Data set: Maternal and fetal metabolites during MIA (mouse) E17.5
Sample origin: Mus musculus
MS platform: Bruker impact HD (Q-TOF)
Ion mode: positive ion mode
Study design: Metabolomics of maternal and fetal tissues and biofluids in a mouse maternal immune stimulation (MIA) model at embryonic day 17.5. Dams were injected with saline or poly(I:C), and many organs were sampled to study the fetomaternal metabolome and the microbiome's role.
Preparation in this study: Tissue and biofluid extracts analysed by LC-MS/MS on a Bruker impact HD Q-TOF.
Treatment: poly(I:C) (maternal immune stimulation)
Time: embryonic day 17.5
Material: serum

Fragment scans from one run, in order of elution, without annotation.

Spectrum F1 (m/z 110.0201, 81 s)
++++, over 70%	87.006
+++, 30 to 70%	96.009 / 99.013
++, 10 to 30%	105.016

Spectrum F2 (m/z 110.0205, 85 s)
++++, over 70%	87.005 / 96.009
++, 10 to 30%	97.011 / 99.019 / 100.010 / 105.142 / 107.017 / 110.021
+, up to 10%	86.007

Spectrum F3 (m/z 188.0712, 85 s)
++++, over 70%	188.072
+++, 30 to 70%	146.059
++, 10 to 30%	118.063 / 144.084 / 159.970 / 181.954
+, up to 10%	100.990 / 143.977 / 145.931 / 163.941

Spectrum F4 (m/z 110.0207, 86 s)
++++, over 70%	87.005 / 96.011
++, 10 to 30%	97.017 / 98.015 / 99.014 / 99.945 / 110.023
+, up to 10%	78.001 / 90.947 / 100.903

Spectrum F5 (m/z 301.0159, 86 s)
++++, over 70%	221.062
+++, 30 to 70%	186.089
++, 10 to 30%	91.090 / 134.980 / 185.086 / 223.063 / 301.017
+, up to 10%	85.029 / 187.088 / 290.873

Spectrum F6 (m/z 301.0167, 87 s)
++++, over 70%	221.059
+++, 30 to 70%	185.085 / 186.090
++, 10 to 30%	108.072 / 141.828 / 182.992 / 195.169 / 222.058 / 223.053 / 301.018

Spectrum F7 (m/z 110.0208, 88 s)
++++, over 70%	96.009
+++, 30 to 70%	87.006 / 99.013
++, 10 to 30%	77.997 / 90.949 / 103.896 / 105.017 / 110.021
+, up to 10%	96.121 / 98.999

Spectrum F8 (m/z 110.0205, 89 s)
++++, over 70%	87.006 / 96.010
+++, 30 to 70%	99.017
++, 10 to 30%	97.010 / 105.015
+, up to 10%	81.072 / 86.009 / 98.012 / 106.013 / 110.021

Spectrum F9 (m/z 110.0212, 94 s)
++++, over 70%	87.004
+++, 30 to 70%	96.007
++, 10 to 30%	87.029 / 90.947 / 99.014 / 105.015
+, up to 10%	86.005 / 100.009 / 107.020

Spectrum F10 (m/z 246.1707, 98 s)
++++, over 70%	246.173
++, 10 to 30%	85.027 / 114.089 / 130.068 / 187.093 / 192.996 / 194.974 / 222.123 / 224.928 / 234.876

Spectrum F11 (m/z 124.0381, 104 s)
++++, over 70%	124.037
++, 10 to 30%	80.050 / 113.969
+, up to 10%	99.949 / 114.972

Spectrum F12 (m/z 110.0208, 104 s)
++++, over 70%	87.005
++, 10 to 30%	96.006 / 99.014
+, up to 10%	88.022 / 105.015 / 110.022

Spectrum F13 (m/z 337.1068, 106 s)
++++, over 70%	337.105
++, 10 to 30%	169.031 / 208.098 / 282.736 / 304.956 / 335.167
+, up to 10%	202.936 / 202.961 / 242.022 / 299.048

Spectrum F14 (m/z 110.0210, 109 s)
++++, over 70%	87.005
+++, 30 to 70%	96.009 / 99.014
++, 10 to 30%	90.950 / 95.012
+, up to 10%	96.988 / 108.006 / 110.018

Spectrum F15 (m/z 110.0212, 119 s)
++++, over 70%	87.005 / 96.010
++, 10 to 30%	98.017 / 99.016 / 99.949 / 106.016 / 110.023
+, up to 10%	81.069 / 93.963 / 105.015

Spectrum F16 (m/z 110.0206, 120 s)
++++, over 70%	87.002 / 96.010
+++, 30 to 70%	99.013 / 110.021
++, 10 to 30%	87.096 / 90.910 / 95.010 / 98.017 / 105.003 / 106.014

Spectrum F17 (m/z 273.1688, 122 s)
++++, over 70%	273.168
++, 10 to 30%	235.004
+, up to 10%	74.980 / 85.023 / 162.969 / 205.074 / 228.015 / 249.006 / 263.779 / 265.976

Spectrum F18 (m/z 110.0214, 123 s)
++++, over 70%	87.006
+++, 30 to 70%	96.009 / 99.015
++, 10 to 30%	77.005 / 82.996 / 85.008 / 93.034 / 95.012 / 98.016 / 105.014

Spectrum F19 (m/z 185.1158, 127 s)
++++, over 70%	185.116
+++, 30 to 70%	163.119
++, 10 to 30%	131.052 / 179.984
+, up to 10%	127.101 / 137.983 / 142.957 / 163.009 / 164.119 / 181.123

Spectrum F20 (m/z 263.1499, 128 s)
++++, over 70%	113.060
++, 10 to 30%	158.102 / 195.020 / 220.998 / 239.038 / 251.960 / 260.117
+, up to 10%	114.066 / 177.113 / 187.002

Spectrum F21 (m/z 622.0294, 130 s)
++++, over 70%	622.028
++, 10 to 30%	269.940 / 611.357
+, up to 10%	133.084 / 327.955 / 354.977 / 447.184 / 485.199 / 493.020 / 540.012

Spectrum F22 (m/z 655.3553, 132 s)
++++, over 70%	655.354
+++, 30 to 70%	652.344
++, 10 to 30%	133.086 / 644.360 / 644.867 / 652.855 / 653.366
+, up to 10%	305.158 / 437.242 / 481.259

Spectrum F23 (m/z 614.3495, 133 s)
++++, over 70%	614.346
+++, 30 to 70%	86.096 / 548.786 / 606.348 / 611.323
++, 10 to 30%	132.106 / 133.086 / 177.111 / 225.168 / 611.367

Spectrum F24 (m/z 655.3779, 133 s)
++++, over 70%	133.088
+++, 30 to 70%	89.060 / 177.112 / 644.366 / 644.866 / 652.348 / 652.854
++, 10 to 30%	221.141 / 653.359 / 653.874

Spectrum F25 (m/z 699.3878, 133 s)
++++, over 70%	699.382
+++, 30 to 70%	696.370 / 696.886
++, 10 to 30%	688.386 / 688.887 / 697.396
+, up to 10%	89.061 / 133.087 / 437.238 / 689.394

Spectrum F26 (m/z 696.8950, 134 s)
++++, over 70%	133.087 / 688.391 / 696.887
+++, 30 to 70%	89.059 / 177.115 / 688.880
++, 10 to 30%	371.229 / 677.393 / 689.901 / 694.425

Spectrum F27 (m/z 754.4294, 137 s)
++++, over 70%	754.436
+++, 30 to 70%	87.045 / 89.059 / 133.080 / 177.111 / 393.209 / 437.239 / 481.263 / 751.917 / 752.459

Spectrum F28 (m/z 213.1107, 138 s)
++++, over 70%	213.110
++, 10 to 30%	84.964 / 143.997 / 149.944 / 172.954 / 173.054
+, up to 10%	125.986 / 140.001 / 167.039 / 190.057

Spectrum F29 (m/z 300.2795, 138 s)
++++, over 70%	300.280
++, 10 to 30%	140.146
+, up to 10%	146.060 / 209.153 / 219.993 / 235.170 / 263.731 / 269.943 / 275.026 / 298.242

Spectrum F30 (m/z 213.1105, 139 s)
++++, over 70%	213.110
++, 10 to 30%	167.060 / 171.130 / 192.077
+, up to 10%	84.961 / 125.985 / 171.953 / 192.944 / 202.066

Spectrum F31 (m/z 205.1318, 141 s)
++++, over 70%	205.134
++, 10 to 30%	178.123
+, up to 10%	102.969 / 109.102 / 113.982 / 154.982 / 173.811 / 179.122 / 182.044 / 186.062

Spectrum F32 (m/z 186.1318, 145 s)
++++, over 70%	163.116
+++, 30 to 70%	186.132
++, 10 to 30%	89.041 / 105.936 / 117.983 / 119.973 / 132.062 / 145.103 / 163.971 / 181.129

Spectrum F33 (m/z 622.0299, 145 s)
++++, over 70%	622.035
++, 10 to 30%	86.095 / 120.084 / 331.955 / 393.964
+, up to 10%	251.110 / 269.935 / 385.208 / 597.331 / 613.847

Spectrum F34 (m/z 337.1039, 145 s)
++++, over 70%	337.104
++, 10 to 30%	85.033 / 149.010 / 193.038 / 226.169 / 229.952 / 284.972 / 331.203 / 331.226 / 335.063

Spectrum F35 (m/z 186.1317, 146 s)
++++, over 70%	163.111 / 186.130
+++, 30 to 70%	181.126
++, 10 to 30%	120.987 / 125.014 / 145.019 / 145.103 / 162.089 / 163.007 / 184.071

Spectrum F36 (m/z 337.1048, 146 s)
++++, over 70%	337.107
++, 10 to 30%	172.985 / 197.015 / 201.036 / 221.150 / 284.710 / 294.001 / 317.148 / 327.920 / 331.894

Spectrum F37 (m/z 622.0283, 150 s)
++++, over 70%	622.026
++, 10 to 30%	86.097 / 125.992 / 245.936 / 247.936 / 331.956 / 540.005 / 558.019 / 579.249
+, up to 10%	167.094

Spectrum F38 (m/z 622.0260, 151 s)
++++, over 70%	622.030
+, up to 10%	105.073 / 167.999 / 193.886 / 269.876 / 476.004 / 477.997 / 502.794 / 540.013 / 583.150

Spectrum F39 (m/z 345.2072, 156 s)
++++, over 70%	345.211
++, 10 to 30%	163.071 / 191.109 / 239.143 / 314.067
+, up to 10%	148.084 / 197.114 / 209.134 / 299.069 / 310.891

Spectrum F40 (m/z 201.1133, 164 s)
++++, over 70%	127.040
+++, 30 to 70%	99.044 / 183.103
++, 10 to 30%	201.115
+, up to 10%	100.053 / 145.040 / 156.982 / 176.055 / 178.118 / 183.073

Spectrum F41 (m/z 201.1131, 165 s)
++++, over 70%	127.040
++, 10 to 30%	114.969 / 181.991 / 201.110
+, up to 10%	82.941 / 99.044 / 158.961 / 172.113 / 183.103 / 184.102

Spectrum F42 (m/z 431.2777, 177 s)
++++, over 70%	431.280
+, up to 10%	170.999 / 261.055 / 279.987 / 295.890 / 350.203 / 371.678 / 400.800 / 405.158 / 411.112

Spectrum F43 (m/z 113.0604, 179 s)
++++, over 70%	113.060
++, 10 to 30%	90.948
+, up to 10%	108.958

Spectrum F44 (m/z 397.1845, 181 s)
++++, over 70%	397.180
++, 10 to 30%	277.959 / 293.013 / 309.028 / 339.304 / 353.795 / 363.193
+, up to 10%	242.283 / 286.905 / 331.203

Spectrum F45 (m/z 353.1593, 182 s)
++++, over 70%	353.164
++, 10 to 30%	85.032 / 195.082 / 221.187 / 230.960 / 298.918 / 337.218
+, up to 10%	149.135 / 164.934 / 177.049

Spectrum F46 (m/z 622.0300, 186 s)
++++, over 70%	622.030
++, 10 to 30%	247.936
+, up to 10%	93.966 / 227.051 / 229.963 / 274.954 / 276.964 / 302.284 / 337.118 / 344.938

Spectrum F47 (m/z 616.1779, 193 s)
++++, over 70%	616.177
+++, 30 to 70%	498.152 / 557.168
++, 10 to 30%	558.167
+, up to 10%	437.204 / 497.136 / 499.151 / 555.168 / 556.164 / 614.182

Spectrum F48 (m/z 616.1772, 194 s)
++++, over 70%	616.178
++, 10 to 30%	498.153 / 557.165
+, up to 10%	496.154 / 497.142 / 499.154 / 500.161 / 558.166 / 559.169 / 614.184

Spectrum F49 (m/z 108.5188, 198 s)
++++, over 70%	87.005 / 96.011
+++, 30 to 70%	86.990
++, 10 to 30%	97.009

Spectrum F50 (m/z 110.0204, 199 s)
++++, over 70%	96.010 / 99.015
+++, 30 to 70%	98.016
++, 10 to 30%	87.005 / 94.942 / 95.013 / 97.014 / 97.031 / 100.029 / 106.013

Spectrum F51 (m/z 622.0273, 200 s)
++++, over 70%	622.027
++, 10 to 30%	311.942 / 477.994 / 620.406
+, up to 10%	175.116 / 288.932 / 290.922 / 307.963 / 602.979 / 619.186

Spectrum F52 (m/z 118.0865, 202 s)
++++, over 70%	118.086
++, 10 to 30%	118.120
+, up to 10%	117.049 / 117.962 / 118.060

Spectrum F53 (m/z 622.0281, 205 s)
++++, over 70%	622.026
++, 10 to 30%	540.004
+, up to 10%	119.085 / 166.838 / 180.891 / 245.934 / 264.926 / 384.981 / 393.975 / 539.542

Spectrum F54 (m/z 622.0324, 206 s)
++++, over 70%	622.029
++, 10 to 30%	245.938 / 249.929 / 549.077
+, up to 10%	104.109 / 119.085 / 263.954 / 320.973 / 477.987 / 540.007

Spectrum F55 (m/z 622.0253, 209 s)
++++, over 70%	622.033
++, 10 to 30%	475.988
+, up to 10%	84.079 / 227.967 / 246.919 / 291.946 / 331.653 / 336.951 / 457.982 / 589.034

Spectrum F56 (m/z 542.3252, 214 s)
++++, over 70%	184.074 / 542.330
++, 10 to 30%	104.107 / 125.002 / 146.986 / 185.079 / 395.488 / 481.232 / 498.484 / 507.496

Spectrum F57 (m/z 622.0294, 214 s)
++++, over 70%	622.028
++, 10 to 30%	539.979
+, up to 10%	197.133 / 230.928 / 245.936 / 306.097 / 426.915 / 463.031 / 552.178 / 613.774

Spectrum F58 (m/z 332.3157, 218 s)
++++, over 70%	332.320
++, 10 to 30%	190.031 / 284.295
+, up to 10%	149.056 / 205.103 / 227.004 / 276.109 / 309.135 / 313.131 / 319.921

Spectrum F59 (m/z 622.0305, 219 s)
++++, over 70%	622.028
++, 10 to 30%	361.274
+, up to 10%	289.943 / 362.280 / 436.025 / 516.926 / 530.999 / 563.680 / 576.321 / 582.206

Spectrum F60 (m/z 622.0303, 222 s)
++++, over 70%	622.035
++, 10 to 30%	267.948 / 454.171
+, up to 10%	120.868 / 212.915 / 243.948 / 361.279 / 540.793 / 558.009 / 619.466
